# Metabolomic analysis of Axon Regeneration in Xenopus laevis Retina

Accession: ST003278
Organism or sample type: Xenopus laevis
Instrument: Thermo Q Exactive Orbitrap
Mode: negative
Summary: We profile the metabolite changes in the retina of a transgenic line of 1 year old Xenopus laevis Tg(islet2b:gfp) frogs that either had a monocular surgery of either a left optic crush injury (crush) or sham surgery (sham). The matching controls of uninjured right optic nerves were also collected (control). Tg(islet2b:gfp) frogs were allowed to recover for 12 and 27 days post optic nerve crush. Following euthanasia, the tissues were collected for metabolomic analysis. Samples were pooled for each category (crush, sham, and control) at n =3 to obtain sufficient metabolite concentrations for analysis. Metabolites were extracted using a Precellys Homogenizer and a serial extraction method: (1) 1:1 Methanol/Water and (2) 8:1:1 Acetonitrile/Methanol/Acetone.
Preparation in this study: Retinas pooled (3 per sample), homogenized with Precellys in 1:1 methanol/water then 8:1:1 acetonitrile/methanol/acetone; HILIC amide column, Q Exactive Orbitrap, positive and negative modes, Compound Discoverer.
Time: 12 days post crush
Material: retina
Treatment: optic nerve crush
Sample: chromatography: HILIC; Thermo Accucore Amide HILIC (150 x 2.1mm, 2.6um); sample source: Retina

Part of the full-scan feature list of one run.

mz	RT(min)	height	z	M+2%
158.870	0.73	6.1e4	-	-
316.727	0.73	5.0e4	-	-
248.802	0.73	4.8e4	-	-
177.865	0.73	4.7e4	-	-
146.907	0.73	4.6e4	-	-
160.867	0.73	3.2e4	-	-
233.827	0.73	3.0e4	-	-
139.896	0.73	2.6e4	-	-
212.834	0.73	2.3e4	-	-
267.748	0.73	2.3e4	-	-
237.795	0.73	1.7e4	-	-
181.860	0.73	1.2e4	-	-
269.811	0.73	1.2e4	-	-
308.998	0.73	1.0e4	-	-
172.027	0.73	8.7e3	-	-
266.798	0.73	7.3e3	-	-
132.863	0.74	1.4e4	-	-
187.860	0.78	1.6e5	-	-
139.001	0.78	1.6e5	-	-
189.857	0.78	1.2e5	-	-
158.846	0.78	4.7e4	-	-
224.803	0.78	3.0e4	-	-
166.832	0.78	2.7e4	-	-
231.071	0.78	2.6e4	-	-
789.371	0.78	2.1e4	-	-
226.801	0.78	1.9e4	-	-
200.871	0.78	1.8e4	-	-
112.986	0.78	1.5e4	-	-
87.707	0.78	1.5e4	-	-
236.080	0.78	1.4e4	-	-
223.002	0.78	1.4e4	-	-
172.147	0.78	1.4e4	-	-
316.801	0.78	1.2e4	-	-
210.900	0.78	1.1e4	-	-
144.056	0.78	9.4e3	-	-
330.092	0.78	8.4e3	-	-
428.122	0.78	8.4e3	-	-
190.842	0.78	8.0e3	-	-
218.817	0.80	1.1e4	-	-
190.997	0.81	5.1e3	-	-
189.892	0.83	7.1e3	-	-
132.864	0.87	1.3e4	-	-
107.993	0.88	3.7e4	-	-
112.982	0.90	1.0e4	-	-
162.982	0.95	2.0e5	-	-
82.971	0.95	2.0e5	-	-
244.807	0.95	1.8e5	-	-
142.896	0.95	1.6e5	-	-
386.075	0.95	1.2e5	1	-
107.993	0.95	1.0e5	-	-
170.870	0.95	9.5e4	1	-
248.803	0.95	6.3e4	-	-
102.956	0.95	4.2e4	-	-
146.907	0.95	4.1e4	-	-
392.193	0.95	3.5e4	-	-
314.112	0.95	2.8e4	-	-
160.867	0.95	2.6e4	-	-
214.833	0.95	2.3e4	-	-
269.746	0.95	1.9e4	-	-
321.103	0.95	1.7e4	-	-
255.822	0.95	1.6e4	-	-
190.957	0.95	1.5e4	-	-
265.148	0.95	1.5e4	-	-
263.115	0.95	1.3e4	-	-
249.099	0.95	1.3e4	-	-
218.817	0.95	1.2e4	-	-
512.328	0.95	1.2e4	-	-
222.797	0.95	1.1e4	-	-
436.072	0.95	1.1e4	-	-
215.868	0.95	1.1e4	-	-
124.954	0.95	9.9e3	-	-
297.153	0.95	8.5e3	-	-
350.008	0.95	8.3e3	-	-
224.983	0.95	7.7e3	-	-
182.810	0.95	7.7e3	-	-
269.811	0.95	7.2e3	-	-
268.796	0.95	6.1e3	-	-
472.039	0.95	5.1e3	-	-
144.991	0.97	6.7e4	-	-
594.322	0.97	5.5e4	1	-
438.244	0.97	9.0e3	-	-
241.791	0.97	6.3e3	-	-
218.988	0.97	5.8e3	-	-
125.899	0.99	2.7e5	-	-
180.899	0.99	2.6e5	-	-
164.835	0.99	2.6e5	-	-
305.963	0.99	2.2e5	1	84
312.731	0.99	2.0e5	1	67
173.084	0.99	1.8e5	-	-
189.858	0.99	1.8e5	-	-
146.938	0.99	1.8e5	-	-
246.805	0.99	1.7e5	-	-
180.972	0.99	1.7e5	-	-
125.898	0.99	1.7e5	-	-
164.004	0.99	1.4e5	1	14
189.931	0.99	1.3e5	-	-
310.733	0.99	1.3e5	-	-
172.867	0.99	1.2e5	-	-
128.959	0.99	1.2e5	-	-
148.006	0.99	1.1e5	-	-
345.184	0.99	1.0e5	1	-
248.960	0.99	1.0e5	-	-
178.815	0.99	1.0e5	-	-
186.001	0.99	9.7e4	-	-
381.160	0.99	9.5e4	1	31
105.959	0.99	9.3e4	-	-
182.896	0.99	9.2e4	-	-
127.896	0.99	8.1e4	-	-
176.817	0.99	8.1e4	-	-
129.975	0.99	8.0e4	-	-
135.970	0.99	7.8e4	-	-
118.013	0.99	7.8e4	-	-
232.109	0.99	7.2e4	-	-
309.959	0.99	6.4e4	-	-
132.870	0.99	6.3e4	-	-
138.005	0.99	6.2e4	-	-
158.846	0.99	6.1e4	-	-
336.078	0.99	5.8e4	-	-
91.004	0.99	5.7e4	-	-
316.727	0.99	5.6e4	-	-
98.906	0.99	5.5e4	-	-
316.948	0.99	5.3e4	-	-
144.893	0.99	5.2e4	-	-
326.830	0.99	5.2e4	-	-
336.859	0.99	5.0e4	-	-
207.836	0.99	5.0e4	-	-
328.128	0.99	4.7e4	-	-
206.012	0.99	4.6e4	-	-
187.106	0.99	4.4e4	-	-
188.933	0.99	4.4e4	-	-
152.925	0.99	3.9e4	-	-
256.050	0.99	3.9e4	-	-
118.004	0.99	3.8e4	-	-
132.870	0.99	3.5e4	-	-
267.748	0.99	3.5e4	-	-
325.185	0.99	3.4e4	-	-
231.829	0.99	3.4e4	-	-
230.766	0.99	3.3e4	-	-
179.902	0.99	3.3e4	-	-
258.916	0.99	3.2e4	-	-
212.834	0.99	3.2e4	-	-
234.762	0.99	3.2e4	-	-
82.953	0.99	3.2e4	-	-
191.855	0.99	3.1e4	-	-
126.880	0.99	3.0e4	-	-
100.904	0.99	3.0e4	-	-
193.815	0.99	3.0e4	-	-
91.011	0.99	2.8e4	-	-
90.979	0.99	2.8e4	-	-
210.884	0.99	2.7e4	-	-
197.889	0.99	2.7e4	-	-
418.081	0.99	2.7e4	-	-
232.764	0.99	2.7e4	-	-
339.200	0.99	2.6e4	-	-
128.877	0.99	2.5e4	-	-
352.073	0.99	2.4e4	-	-
318.087	0.99	2.2e4	-	-
384.936	0.99	2.2e4	-	-
91.012	0.99	2.2e4	-	-
220.100	0.99	2.2e4	-	-
91.025	0.99	2.1e4	-	-
100.903	0.99	2.1e4	-	-
316.801	0.99	2.1e4	-	-
191.928	0.99	2.1e4	-	-
167.900	0.99	2.0e4	-	-
84.950	0.99	2.0e4	-	-
207.918	0.99	2.0e4	-	-
277.131	0.99	1.9e4	-	-
107.985	0.99	1.9e4	-	-
231.932	0.99	1.9e4	-	-
104.953	0.99	1.9e4	-	-
208.987	0.99	1.8e4	-	-
170.944	0.99	1.8e4	-	-
75.007	0.99	1.8e4	-	-
185.865	0.99	1.8e4	-	-
132.851	0.99	1.8e4	-	-
197.963	0.99	1.7e4	-	-
432.097	0.99	1.7e4	-	-
161.864	0.99	1.7e4	-	-
225.897	0.99	1.7e4	-	-
287.078	0.99	1.7e4	-	-
265.750	0.99	1.6e4	-	-
181.899	0.99	1.6e4	-	-
335.862	0.99	1.6e4	-	-
174.864	0.99	1.6e4	-	-
145.941	0.99	1.6e4	-	-
248.887	0.99	1.5e4	-	-
224.801	0.99	1.5e4	-	-
318.798	0.99	1.5e4	-	-
91.013	0.99	1.5e4	-	-
258.047	0.99	1.4e4	-	-
154.923	0.99	1.4e4	-	-
132.826	0.99	1.4e4	-	-
223.002	0.99	1.4e4	-	-
386.841	0.99	1.4e4	-	-
325.833	0.99	1.4e4	-	-
209.833	0.99	1.4e4	-	-
368.084	0.99	1.4e4	-	-
255.770	0.99	1.3e4	-	-
340.236	0.99	1.3e4	-	-
